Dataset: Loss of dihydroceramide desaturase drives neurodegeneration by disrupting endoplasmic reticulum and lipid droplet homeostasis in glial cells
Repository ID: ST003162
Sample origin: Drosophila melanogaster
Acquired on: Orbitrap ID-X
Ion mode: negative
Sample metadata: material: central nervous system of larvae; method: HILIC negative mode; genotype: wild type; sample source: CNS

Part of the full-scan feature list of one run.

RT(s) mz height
225 187.061 1.2e4
225 102.020 8.7e3
225 130.085 8.2e3
225 117.019 6.5e3
225 132.020 5.8e3
225 75.009 5.5e3
225 154.947 5.5e3
225 125.036 5.4e3
225 154.026 5.3e3
225 129.056 5.0e3
225 114.056 4.3e3
225 143.108 4.3e3
225 158.036 4.2e3
225 101.061 3.5e3
225 115.076 3.2e3
225 115.040 3.0e3
225 71.014 2.9e3
225 215.056 2.9e3
225 81.046 2.9e3
225 153.030 2.7e3
225 105.046 2.7e3
225 150.056 2.5e3
225 99.045 2.4e3
225 94.030 2.3e3
225 440.873 2.2e3
225 110.036 2.1e3
225 77.014 2.0e3
227 134.047 1.2e4
227 283.259 1.1e4
227 99.009 7.7e3
227 172.958 6.5e3
227 100.986 4.8e3
227 131.090 4.7e3
227 111.009 4.7e3
227 148.051 4.2e3
227 144.020 3.1e3
227 125.899 3.0e3
227 120.020 2.5e3
227 117.056 2.4e3
227 216.015 1.9e3
227 229.145 1.8e3
227 201.077 1.8e3
227 190.036 1.7e3
229 157.052 1.4e4
229 120.057 6.2e3
229 109.041 5.6e3
229 139.051 4.8e3
229 135.045 4.6e3
229 92.021 4.2e3
229 129.018 3.9e3
229 124.040 3.4e3
229 127.051 3.1e3
229 109.942 3.0e3
229 94.030 2.8e3
229 129.092 2.6e3
229 110.940 2.5e3
229 158.082 2.3e3
229 336.327 2.3e3
229 174.956 1.9e3
229 231.088 1.8e3
231 267.074 1.3e4
231 91.029 1.1e4
231 97.040 8.4e3
231 88.040 8.3e3
231 136.051 6.2e3
231 170.997 6.0e3
231 73.029 5.4e3
231 199.170 4.5e3
231 156.041 4.3e3
231 136.943 4.0e3
231 110.036 3.1e3
231 156.056 3.1e3
231 295.808 3.1e3
231 112.040 2.9e3
231 236.005 2.7e3
231 134.036 2.7e3
231 119.035 2.6e3
231 158.047 2.6e3
231 117.046 2.5e3
231 74.991 2.4e3
231 146.036 2.3e3
231 229.072 2.2e3
231 103.004 2.2e3
231 173.082 2.0e3
231 169.052 1.9e3
231 185.047 1.8e3
232 135.030 1.2e4
232 99.019 7.3e3
232 137.940 6.5e3
232 191.020 6.4e3
232 133.041 5.7e3
232 101.024 5.4e3
232 100.986 4.7e3
232 108.020 4.2e3
232 146.046 3.1e3
232 157.087 2.8e3
232 205.072 2.4e3
232 159.066 2.4e3
232 191.056 2.2e3
232 82.041 2.0e3
